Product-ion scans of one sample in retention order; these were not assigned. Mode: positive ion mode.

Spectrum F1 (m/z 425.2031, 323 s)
strong (>30%): 355.2541
medium (5-30%): 237.1043 356.2623 121.0973 179.0629 123.0395 123.0761 197.0744 177.0852 423.2220

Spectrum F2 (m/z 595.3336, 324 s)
strong (>30%): 180.0971 303.1627
medium (5-30%): 181.1001 470.2527 304.1654

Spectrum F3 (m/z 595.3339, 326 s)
strong (>30%): 180.0973 303.1626
medium (5-30%): 181.1006 304.1661 343.1573
weak (<5%): 124.0722 468.2371 344.1635 470.2520

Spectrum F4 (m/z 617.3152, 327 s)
strong (>30%): 313.1443 202.0782 325.1447 615.2982
medium (5-30%): 539.9939 314.1479 357.2727 315.1584 617.3116 329.1495

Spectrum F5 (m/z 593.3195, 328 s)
strong (>30%): 180.0977 303.1634
medium (5-30%): 181.1008 343.1582 304.1663 344.1649 468.2375 124.0722

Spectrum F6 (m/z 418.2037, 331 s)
strong (>30%): 130.0619 289.1481 229.1285 301.1482
medium (5-30%): 415.2971 302.1535 290.1494 230.1319 119.0828 165.0865

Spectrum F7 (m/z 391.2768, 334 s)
strong (>30%): 355.2560 309.2519 327.2622 147.1139 215.1754 161.1290 337.2462 159.1131 145.0980 133.0983

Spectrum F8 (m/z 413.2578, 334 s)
strong (>30%): 413.2576
medium (5-30%): 209.0724 107.0825 97.0617 119.0837 123.0386 95.0821 137.0932 123.0780 159.1125

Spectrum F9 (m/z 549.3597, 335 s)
strong (>30%): 468.2896 412.2287 547.3698 368.2027
medium (5-30%): 469.2895 512.3318 123.0389 176.1079 123.0781 324.1792

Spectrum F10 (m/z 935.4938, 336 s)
strong (>30%): 500.2052 599.2734 387.1260 290.0760
medium (5-30%): 600.2751 472.2129 501.2083 828.3704 739.3314 171.1080

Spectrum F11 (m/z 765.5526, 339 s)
strong (>30%): 357.2726
medium (5-30%): 358.2759 355.2579 339.2625 373.2668 375.2825

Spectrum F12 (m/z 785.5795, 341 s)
strong (>30%): 357.2729 373.2678 355.2577 309.2529 391.2774 374.2710
medium (5-30%): 358.2767 356.2610 337.2469 339.2632

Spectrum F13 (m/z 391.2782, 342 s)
strong (>30%): 309.2530 145.0986 355.2578
medium (5-30%): 199.1451 149.1298 337.2471 310.2563 215.1760 213.1604 201.1606

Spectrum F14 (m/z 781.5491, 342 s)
strong (>30%): 373.2679 355.2581 309.2528 391.2777
medium (5-30%): 374.2707 356.2618 337.2477 357.2716 392.2819 310.2562

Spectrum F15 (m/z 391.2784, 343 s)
strong (>30%): 309.2525 145.0988 355.2580 199.1451
medium (5-30%): 149.1301 310.2563 215.1766 337.2473 147.1144 213.1609

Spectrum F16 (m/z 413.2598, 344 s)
strong (>30%): 413.2607
medium (5-30%): 397.3026 147.1140 289.2113 357.2747 161.1306 159.1148 145.0980 135.1125 173.1287

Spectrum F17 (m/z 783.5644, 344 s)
strong (>30%): 373.2675 355.2573 357.2728 309.2534 391.2790 356.2602
medium (5-30%): 374.2714 337.2487 371.2519 310.2567

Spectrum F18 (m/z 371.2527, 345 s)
strong (>30%): 145.1001 147.1144 161.1302 325.2470 213.1598 201.1604 309.2516 107.0843 355.2575 149.1301

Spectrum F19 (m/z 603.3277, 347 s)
strong (>30%): 227.1243 397.2152 125.0944 189.1086 415.2271 171.0981 123.0396
medium (5-30%): 153.0892 137.0552 416.2268

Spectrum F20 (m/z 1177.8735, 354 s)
strong (>30%): 357.2753
medium (5-30%): 358.2788 375.2855

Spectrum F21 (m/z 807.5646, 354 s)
strong (>30%): 415.2782
medium (5-30%): 416.2804 357.2752 433.2870 434.2923 358.2761
weak (<5%): 123.0784 417.2812 123.0402 449.2499

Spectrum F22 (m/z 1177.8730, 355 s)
strong (>30%): 357.2752
medium (5-30%): 358.2782 375.2869
weak (<5%): 376.2883

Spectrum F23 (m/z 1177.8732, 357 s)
strong (>30%): 357.2755 358.2786
medium (5-30%): 375.2856 785.5839 786.5874 339.2648 376.2889

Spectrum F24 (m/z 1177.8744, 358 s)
strong (>30%): 357.2757
medium (5-30%): 358.2789 375.2858 785.5845 786.5876 339.2654
weak (<5%): 376.2894

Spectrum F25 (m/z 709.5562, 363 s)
strong (>30%): 149.0582
medium (5-30%): 357.2767 281.2449 263.2337 358.2787 150.0618 337.1039 299.2548
weak (<5%): 245.2241

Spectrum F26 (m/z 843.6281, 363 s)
strong (>30%): 397.3069 415.3173
medium (5-30%): 398.3110 357.2732 416.3226 123.0388 395.2894 123.0789 181.0845 413.2985

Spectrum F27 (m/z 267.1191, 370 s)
strong (>30%): 186.2199 123.0772
medium (5-30%): 145.1006 109.0997 209.0796 119.0820 121.0969 107.0847 157.0993 102.1256

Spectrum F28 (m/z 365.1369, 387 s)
strong (>30%): 365.1347
medium (5-30%): 123.0797 123.0405 363.2486 209.0767 121.0630 307.1516 293.1342 363.2184 157.0141

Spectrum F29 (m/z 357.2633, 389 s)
strong (>30%): 357.2599
medium (5-30%): 123.0804 137.0971 95.0853 97.0657 109.0994 133.1022 123.1175 209.0792 161.1346

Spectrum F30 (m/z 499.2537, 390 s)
strong (>30%): 184.0738 123.0420
medium (5-30%): 104.1072 237.1083 209.0797 181.0851 123.0810 197.0794 223.0951 137.0571

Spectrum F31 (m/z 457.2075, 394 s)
strong (>30%): 165.0909 123.0806 181.0841 123.0409 109.0647 119.0836 197.0793 209.0796 201.1632 95.0855

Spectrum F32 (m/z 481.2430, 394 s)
strong (>30%): 165.0910
medium (5-30%): 205.1223 191.1064 231.1386 425.3388 177.0914 123.1178 81.0696 166.0931 109.1019

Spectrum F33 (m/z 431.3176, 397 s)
strong (>30%): 271.2065 253.1960 255.2117
medium (5-30%): 273.2213 157.1015 272.2104 254.1995 413.3070 147.1168 159.1163

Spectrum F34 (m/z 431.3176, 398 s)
strong (>30%): 271.2062 253.1956 255.2124
medium (5-30%): 273.2224 147.1178 157.1000 254.1988 413.3048 175.1125 159.1168

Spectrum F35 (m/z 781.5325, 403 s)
strong (>30%): 781.5336
weak (<5%): 123.0414 123.0809 779.4450 365.1417 197.0780 237.1122 195.1004 341.1617 779.9589

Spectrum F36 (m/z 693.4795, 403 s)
strong (>30%): 693.4807
medium (5-30%): 365.1377
weak (<5%): 123.0434 691.4680 197.0797 209.0791 237.1120 97.0649 366.1412 133.0858

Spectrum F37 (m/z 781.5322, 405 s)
strong (>30%): 781.5329
weak (<5%): 123.0422 137.0586 181.0848 253.1066 97.0640 235.1323 123.0801 195.1018 223.0975

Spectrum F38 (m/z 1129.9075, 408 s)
strong (>30%): 359.2963
medium (5-30%): 360.3001 341.2849
weak (<5%): 195.1383 342.2891

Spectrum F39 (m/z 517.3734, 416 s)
strong (>30%): 517.3745
weak (<5%): 123.0422 181.0839 123.0813 133.0877 197.0806 255.1190 515.3607 211.0966 97.0640

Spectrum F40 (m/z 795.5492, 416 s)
strong (>30%): 795.5488
weak (<5%): 123.0439 197.0793 793.5468 267.1220 137.0580 237.1118 209.0772 309.1325 169.0874

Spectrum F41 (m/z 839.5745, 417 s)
strong (>30%): 839.5750
weak (<5%): 137.0573 123.0422 197.0813 195.1035 459.2287 181.0855 133.0865 255.1215 209.0805

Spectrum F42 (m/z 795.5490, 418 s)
strong (>30%): 795.5479
weak (<5%): 123.0418 209.0795 137.0587 211.0950 793.5315 197.0785 195.1021 255.1203 295.1520

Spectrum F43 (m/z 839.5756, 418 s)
strong (>30%): 839.5762
weak (<5%): 123.0428 237.1149 137.0568 223.0950 197.0770 837.5655 211.0952 195.0992 249.1108

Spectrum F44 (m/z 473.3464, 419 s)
strong (>30%): 473.3473
medium (5-30%): 165.0923
weak (<5%): 123.0414 123.0792 209.0805 169.0863 97.0655 133.0842 197.0809 89.0598

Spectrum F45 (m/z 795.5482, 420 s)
strong (>30%): 795.5480
weak (<5%): 123.0411 209.0796 197.0803 179.0670

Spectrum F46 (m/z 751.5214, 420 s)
strong (>30%): 751.5217
weak (<5%): 749.5071

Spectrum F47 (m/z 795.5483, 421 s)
strong (>30%): 795.5484
weak (<5%): 197.0791 123.0406

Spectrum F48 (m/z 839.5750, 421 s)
strong (>30%): 839.5753
weak (<5%): 197.0787 181.0854 123.0414 209.0811

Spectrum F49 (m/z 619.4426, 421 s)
strong (>30%): 619.4424
weak (<5%): 540.0090 617.4240 477.9913 558.0159

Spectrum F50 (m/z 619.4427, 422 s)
strong (>30%): 619.4433
weak (<5%): 540.0118 617.4319 477.9924

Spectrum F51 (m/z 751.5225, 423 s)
strong (>30%): 751.5221

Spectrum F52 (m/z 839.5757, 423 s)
strong (>30%): 839.5748
weak (<5%): 123.0423 751.5269 237.1121 123.0790 113.0591 836.6353

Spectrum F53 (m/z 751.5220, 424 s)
strong (>30%): 751.5221

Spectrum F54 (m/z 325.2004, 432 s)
strong (>30%): 325.1996
medium (5-30%): 123.0792 109.0996 107.0859 323.1512 109.0657 181.0856 133.1011 269.1364 163.1113

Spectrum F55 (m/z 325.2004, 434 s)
strong (>30%): 325.2007
medium (5-30%): 123.0807 95.0849 269.1349 109.1016 159.1168 323.1505 137.0582 235.1324 109.0635

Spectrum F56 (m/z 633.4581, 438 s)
strong (>30%): 633.4579
weak (<5%): 123.0408 197.0774 195.0990 137.0567 329.1624 355.2894 123.0803 255.1225 351.1818

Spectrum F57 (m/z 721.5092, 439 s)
strong (>30%): 721.5104
weak (<5%): 197.0794 123.0429 123.0810 209.0813 329.1571 195.1004 255.1205 137.0570 251.1250

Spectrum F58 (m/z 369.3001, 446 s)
strong (>30%): 369.3015
medium (5-30%): 209.0788 123.0802 237.1125 123.0410 223.0942 179.0695 109.1011 101.0614 183.0643

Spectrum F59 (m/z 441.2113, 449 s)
strong (>30%): 123.0413 237.1122 123.0808 209.0797 255.1208 193.0858 107.0835 439.2281 121.1008 181.0827

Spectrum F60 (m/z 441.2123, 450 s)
strong (>30%): 237.1119 123.0789 123.0414 193.0835 121.1009 109.1006 181.0847 251.1246 209.0787 255.1223

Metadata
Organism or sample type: Homo sapiens
MS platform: maXis
Run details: material: feces (swab extract); extract: 90% ethanol, resuspended in 50% methanol; method: C18 RP-UHPLC, positive ESI, Bruker maXis Impact HD
Data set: feeding study
Tags: human, fecal, swab wash test
MassIVE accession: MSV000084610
